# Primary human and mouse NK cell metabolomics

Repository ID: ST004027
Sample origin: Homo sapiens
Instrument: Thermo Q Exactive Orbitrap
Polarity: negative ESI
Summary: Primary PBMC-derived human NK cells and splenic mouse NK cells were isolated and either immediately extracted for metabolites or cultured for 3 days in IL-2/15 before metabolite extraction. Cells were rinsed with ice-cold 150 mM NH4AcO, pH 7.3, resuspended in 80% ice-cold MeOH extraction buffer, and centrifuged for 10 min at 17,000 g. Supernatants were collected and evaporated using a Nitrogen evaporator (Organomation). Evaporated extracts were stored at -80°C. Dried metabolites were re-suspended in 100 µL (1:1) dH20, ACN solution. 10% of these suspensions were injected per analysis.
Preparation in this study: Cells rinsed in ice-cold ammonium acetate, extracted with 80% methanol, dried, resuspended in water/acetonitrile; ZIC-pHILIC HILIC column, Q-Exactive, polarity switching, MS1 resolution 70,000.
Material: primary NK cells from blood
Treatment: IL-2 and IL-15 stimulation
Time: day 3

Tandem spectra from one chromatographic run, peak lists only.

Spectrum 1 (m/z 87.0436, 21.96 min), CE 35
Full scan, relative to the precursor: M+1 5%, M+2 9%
m/z = 59.657; 73.102; 87.043
norm. int. = 5; 5; 100

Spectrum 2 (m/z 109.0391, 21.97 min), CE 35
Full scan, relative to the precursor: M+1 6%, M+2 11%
m/z = 59.651; 68.012; 74.665
norm. int. = 59; 100; 66

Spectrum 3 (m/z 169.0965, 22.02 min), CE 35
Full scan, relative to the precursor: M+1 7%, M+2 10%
m/z = 71.012; 94.991; 125.096; 169.097
norm. int. = 6; 7; 6; 100

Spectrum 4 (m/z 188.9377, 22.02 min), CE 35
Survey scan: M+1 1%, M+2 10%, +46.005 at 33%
m/z = 56.994; 59.984; 82.973; 114.964; 148.960; 188.938
norm. int. = 43; 7; 7; 34; 36; 100

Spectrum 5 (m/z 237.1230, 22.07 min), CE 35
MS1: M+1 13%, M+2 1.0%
m/z = 138.986; 141.958; 181.166; 181.992; 193.133; 237.123
norm. int. = 3; 3; 3; 3; 13; 100

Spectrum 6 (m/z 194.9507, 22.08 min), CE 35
m/z = 116.927; 154.958; 176.894; 176.941; 177.901; 194.949
norm. int. = 8; 14; 100; 6; 4; 27

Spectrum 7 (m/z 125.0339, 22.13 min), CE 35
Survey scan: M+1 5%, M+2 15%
m/z = 67.029; 70.902; 125.034
norm. int. = 15; 8; 100

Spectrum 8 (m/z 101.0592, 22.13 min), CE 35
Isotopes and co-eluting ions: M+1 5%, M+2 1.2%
m/z = 56.994; 60.992; 74.992; 101.059
norm. int. = 6; 5; 21; 100

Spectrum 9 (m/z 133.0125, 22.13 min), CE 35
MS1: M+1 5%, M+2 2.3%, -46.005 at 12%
m/z = 59.012; 71.012; 72.991; 89.023; 115.002; 133.012
norm. int. = 4; 37; 10; 7; 100; 41

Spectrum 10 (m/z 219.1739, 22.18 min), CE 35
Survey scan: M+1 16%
m/z = 120.530; 169.256; 219.174
norm. int. = 1; 1; 100

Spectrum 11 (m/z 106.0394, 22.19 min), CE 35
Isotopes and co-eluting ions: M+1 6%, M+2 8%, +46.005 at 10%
m/z = 57.953; 64.018; 65.013; 87.924; 101.873; 103.000; 106.039
norm. int. = 5; 6; 16; 6; 5; 6; 100

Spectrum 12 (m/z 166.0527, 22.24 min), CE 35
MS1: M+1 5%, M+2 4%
m/z = 79.956; 80.964; 166.053
norm. int. = 36; 3; 100

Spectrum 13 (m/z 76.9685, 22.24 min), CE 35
m/z = 58.970; 59.966; 76.968
norm. int. = 5; 1; 100

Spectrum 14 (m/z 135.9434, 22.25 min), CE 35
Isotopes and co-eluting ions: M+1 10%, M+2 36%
m/z = 109.940; 135.943
norm. int. = 100; 63

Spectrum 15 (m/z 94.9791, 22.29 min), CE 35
m/z = 58.970; 76.968; 94.979
norm. int. = 4; 100; 48

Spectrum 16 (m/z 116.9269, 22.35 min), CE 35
m/z = 73.028; 90.970; 99.924; 116.927
norm. int. = 2; 1; 21; 100

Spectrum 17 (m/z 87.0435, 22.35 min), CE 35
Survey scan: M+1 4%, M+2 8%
m/z = 55.747; 69.418; 74.434; 82.861; 87.044
norm. int. = 5; 4; 4; 4; 100

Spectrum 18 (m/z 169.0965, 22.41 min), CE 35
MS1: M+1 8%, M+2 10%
m/z = 71.012; 125.095; 146.858; 169.097
norm. int. = 5; 5; 2; 100

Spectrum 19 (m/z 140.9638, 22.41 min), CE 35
m/z = 74.992; 117.039; 140.963
norm. int. = 100; 4; 4

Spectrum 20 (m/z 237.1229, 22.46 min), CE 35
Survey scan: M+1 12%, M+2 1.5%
m/z = 111.881; 164.793; 188.223; 193.133; 237.123
norm. int. = 3; 3; 3; 13; 100

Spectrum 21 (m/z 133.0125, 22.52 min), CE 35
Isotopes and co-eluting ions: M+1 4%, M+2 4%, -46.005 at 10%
m/z = 71.012; 72.991; 89.023; 115.002; 133.012
norm. int. = 35; 7; 4; 100; 39

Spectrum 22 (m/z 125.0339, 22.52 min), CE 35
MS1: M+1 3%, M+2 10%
m/z = 51.258; 52.782; 54.194; 85.682; 90.195; 125.034
norm. int. = 9; 8; 7; 9; 9; 100

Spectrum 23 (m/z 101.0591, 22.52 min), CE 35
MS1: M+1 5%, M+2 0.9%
m/z = 53.083; 56.994; 60.992; 74.992; 101.059
norm. int. = 1; 7; 7; 21; 100

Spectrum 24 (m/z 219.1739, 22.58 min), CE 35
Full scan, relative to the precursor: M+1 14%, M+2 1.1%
m/z = 53.976; 75.901; 155.089; 219.174
norm. int. = 1; 1; 1; 100

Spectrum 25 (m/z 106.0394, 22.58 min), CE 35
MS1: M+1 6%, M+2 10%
m/z = 64.018; 65.013; 87.924; 98.017; 106.039
norm. int. = 8; 11; 5; 4; 100

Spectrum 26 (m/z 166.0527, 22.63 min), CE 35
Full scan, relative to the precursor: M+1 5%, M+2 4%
m/z = 79.956; 80.964; 166.053
norm. int. = 35; 3; 100

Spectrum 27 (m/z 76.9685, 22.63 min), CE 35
m/z = 58.970; 59.966; 76.968
norm. int. = 4; 1; 100

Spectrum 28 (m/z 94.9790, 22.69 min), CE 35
m/z = 58.970; 76.968; 94.979
norm. int. = 3; 100; 51

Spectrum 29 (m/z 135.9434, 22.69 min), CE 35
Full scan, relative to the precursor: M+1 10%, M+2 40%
m/z = 109.940; 135.943
norm. int. = 100; 60

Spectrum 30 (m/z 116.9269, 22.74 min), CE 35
m/z = 73.028; 90.970; 99.924; 116.927
norm. int. = 2; 1; 21; 100

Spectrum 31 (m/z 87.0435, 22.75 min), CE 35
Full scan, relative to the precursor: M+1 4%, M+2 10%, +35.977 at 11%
m/z = 53.290; 59.689; 64.621; 73.106; 87.044
norm. int. = 4; 4; 5; 4; 100

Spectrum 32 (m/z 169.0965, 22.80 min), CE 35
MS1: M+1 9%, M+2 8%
m/z = 71.012; 94.991; 108.147; 153.830; 169.097
norm. int. = 4; 5; 3; 3; 100

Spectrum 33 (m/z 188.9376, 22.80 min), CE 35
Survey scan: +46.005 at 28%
m/z = 56.994; 60.966; 85.907; 95.036; 114.963; 148.950; 148.960; 188.938
norm. int. = 59; 6; 7; 7; 45; 8; 54; 100

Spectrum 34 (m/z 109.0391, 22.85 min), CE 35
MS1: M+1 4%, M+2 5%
m/z = 50.537; 55.938; 61.987; 63.222; 68.012; 91.166
norm. int. = 21; 19; 21; 20; 100; 31

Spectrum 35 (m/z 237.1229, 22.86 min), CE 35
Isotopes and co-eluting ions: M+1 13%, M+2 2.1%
m/z = 193.133; 212.878; 237.123
norm. int. = 15; 3; 100

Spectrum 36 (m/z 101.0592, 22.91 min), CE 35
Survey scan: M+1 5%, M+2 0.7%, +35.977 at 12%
m/z = 56.994; 58.997; 60.991; 74.992; 101.059
norm. int. = 4; 2; 5; 20; 100

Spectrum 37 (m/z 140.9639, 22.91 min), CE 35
m/z = 56.994; 74.992; 117.039
norm. int. = 3; 100; 3

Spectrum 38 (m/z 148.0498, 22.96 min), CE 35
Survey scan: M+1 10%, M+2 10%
m/z = 73.969; 74.992; 79.956; 81.044; 106.039; 121.065
norm. int. = 20; 34; 100; 21; 40; 22

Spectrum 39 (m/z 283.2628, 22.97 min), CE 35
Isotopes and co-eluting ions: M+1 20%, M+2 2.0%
m/z = 274.938; 283.263
norm. int. = 1; 100

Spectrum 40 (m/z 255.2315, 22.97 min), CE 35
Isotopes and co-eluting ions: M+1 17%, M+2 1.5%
m/z = 236.908; 255.231
norm. int. = 1; 100

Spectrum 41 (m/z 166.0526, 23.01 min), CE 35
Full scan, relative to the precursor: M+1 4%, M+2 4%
m/z = 79.956; 80.964; 166.053
norm. int. = 35; 3; 100

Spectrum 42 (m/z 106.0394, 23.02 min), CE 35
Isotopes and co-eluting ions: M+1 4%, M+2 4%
m/z = 64.018; 65.013; 103.876; 106.039
norm. int. = 8; 13; 1; 100

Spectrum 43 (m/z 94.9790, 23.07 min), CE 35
m/z = 76.968; 94.979
norm. int. = 100; 46

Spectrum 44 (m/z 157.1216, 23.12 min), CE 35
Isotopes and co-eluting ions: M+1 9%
m/z = 90.970; 113.059; 130.039; 130.093; 134.972; 157.122
norm. int. = 7; 6; 4; 1; 3; 100

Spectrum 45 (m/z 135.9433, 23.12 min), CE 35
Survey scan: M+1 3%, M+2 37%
m/z = 109.940; 135.943
norm. int. = 100; 71

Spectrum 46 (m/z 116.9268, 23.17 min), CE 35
m/z = 73.028; 99.924; 116.927
norm. int. = 3; 21; 100

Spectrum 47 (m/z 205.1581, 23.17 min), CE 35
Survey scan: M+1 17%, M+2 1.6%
m/z = 56.994; 68.894; 161.059; 205.158
norm. int. = 1; 1; 1; 100

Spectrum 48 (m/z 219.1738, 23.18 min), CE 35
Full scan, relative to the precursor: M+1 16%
m/z = 90.040; 95.091; 133.064; 147.080; 219.174
norm. int. = 1; 1; 2; 2; 100

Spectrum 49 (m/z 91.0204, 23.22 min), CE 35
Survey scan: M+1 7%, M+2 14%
m/z = 74.989; 75.961; 91.021
norm. int. = 100; 11; 18

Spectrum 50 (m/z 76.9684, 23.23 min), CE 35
m/z = 58.970; 76.968
norm. int. = 1; 100

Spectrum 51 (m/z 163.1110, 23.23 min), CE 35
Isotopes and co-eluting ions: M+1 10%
m/z = 52.065; 54.916; 56.994; 96.959; 96.964; 121.050; 122.966; 133.065; 135.043; 135.944; 140.976; 147.080; 163.111
norm. int. = 1; 1; 5; 1; 6; 2; 5; 3; 3; 2; 2; 2; 100

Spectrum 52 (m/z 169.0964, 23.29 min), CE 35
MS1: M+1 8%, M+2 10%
m/z = 71.012; 81.951; 125.096; 169.097
norm. int. = 7; 4; 4; 100

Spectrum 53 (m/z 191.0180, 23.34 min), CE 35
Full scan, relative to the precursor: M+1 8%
m/z = 52.934; 71.999; 85.028; 87.007; 111.007; 129.018; 173.009; 191.018
norm. int. = 4; 5; 35; 53; 100; 12; 6; 8

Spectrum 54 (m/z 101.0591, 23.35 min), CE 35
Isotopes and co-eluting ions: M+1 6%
m/z = 56.994; 60.992; 93.905; 101.059
norm. int. = 3; 2; 2; 100

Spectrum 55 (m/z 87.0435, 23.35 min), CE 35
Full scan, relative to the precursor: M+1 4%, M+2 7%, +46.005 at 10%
m/z = 68.055; 69.941; 87.044
norm. int. = 4; 4; 100

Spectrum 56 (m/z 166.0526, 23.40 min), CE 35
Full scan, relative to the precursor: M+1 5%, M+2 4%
m/z = 79.956; 80.964; 166.053
norm. int. = 34; 3; 100

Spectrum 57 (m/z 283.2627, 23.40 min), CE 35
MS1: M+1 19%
m/z = 63.897; 236.060; 283.263
norm. int. = 1; 1; 100

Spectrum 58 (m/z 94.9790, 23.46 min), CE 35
m/z = 76.968; 94.979
norm. int. = 100; 42

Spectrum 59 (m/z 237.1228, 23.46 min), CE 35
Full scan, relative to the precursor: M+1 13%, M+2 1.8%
m/z = 181.860; 193.133; 237.123
norm. int. = 1; 15; 100

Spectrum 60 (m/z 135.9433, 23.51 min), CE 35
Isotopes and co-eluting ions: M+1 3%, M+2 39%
m/z = 109.940; 135.943
norm. int. = 100; 69

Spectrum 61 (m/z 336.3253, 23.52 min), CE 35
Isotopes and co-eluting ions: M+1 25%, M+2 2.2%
m/z = 55.102; 58.028; 64.400; 82.290; 87.970; 114.770; 115.708; 161.701; 186.320; 193.526; 336.326
norm. int. = 1; 5; 2; 1; 1; 1; 1; 1; 1; 1; 100

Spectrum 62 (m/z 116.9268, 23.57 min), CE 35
m/z = 73.028; 99.924; 116.927
norm. int. = 3; 18; 100

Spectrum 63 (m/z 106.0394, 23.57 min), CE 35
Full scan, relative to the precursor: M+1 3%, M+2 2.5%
m/z = 64.018; 65.013; 96.084; 106.039
norm. int. = 8; 15; 2; 100

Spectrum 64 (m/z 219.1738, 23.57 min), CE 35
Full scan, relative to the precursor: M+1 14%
m/z = 102.114; 219.174
norm. int. = 1; 100

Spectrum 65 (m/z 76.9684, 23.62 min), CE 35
m/z = 58.970; 59.966; 76.968
norm. int. = 1; 1; 100

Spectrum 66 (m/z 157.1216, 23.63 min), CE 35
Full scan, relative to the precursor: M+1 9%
m/z = 71.993; 84.112; 90.970; 113.059; 129.054; 130.039; 135.873; 157.122
norm. int. = 2; 2; 2; 9; 2; 2; 2; 100

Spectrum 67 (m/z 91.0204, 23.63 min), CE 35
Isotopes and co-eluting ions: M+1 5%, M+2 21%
m/z = 74.989; 75.961; 91.020
norm. int. = 100; 11; 17

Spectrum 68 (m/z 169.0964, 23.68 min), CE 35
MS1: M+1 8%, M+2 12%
m/z = 62.975; 71.012; 125.095; 166.860; 169.097
norm. int. = 3; 10; 6; 4; 100

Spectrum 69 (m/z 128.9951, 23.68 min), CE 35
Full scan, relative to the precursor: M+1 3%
m/z = 58.992; 68.994; 70.071; 85.028; 112.936; 128.995
norm. int. = 65; 68; 3; 6; 3; 100

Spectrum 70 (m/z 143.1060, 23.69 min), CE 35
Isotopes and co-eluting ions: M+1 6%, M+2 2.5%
m/z = 81.064; 83.067; 99.043; 125.060; 143.106
norm. int. = 4; 4; 24; 4; 100

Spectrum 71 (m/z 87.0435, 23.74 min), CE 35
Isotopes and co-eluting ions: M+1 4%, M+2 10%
m/z = 75.897; 85.013; 87.044
norm. int. = 4; 5; 100

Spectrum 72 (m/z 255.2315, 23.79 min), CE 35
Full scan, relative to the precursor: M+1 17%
m/z = 254.918; 255.232
norm. int. = 1; 100

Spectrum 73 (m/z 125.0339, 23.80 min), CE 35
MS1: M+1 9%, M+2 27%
m/z = 100.103; 125.034
norm. int. = 17; 100

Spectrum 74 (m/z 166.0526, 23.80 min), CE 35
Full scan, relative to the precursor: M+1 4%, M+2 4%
m/z = 79.956; 80.964; 166.053
norm. int. = 35; 3; 100
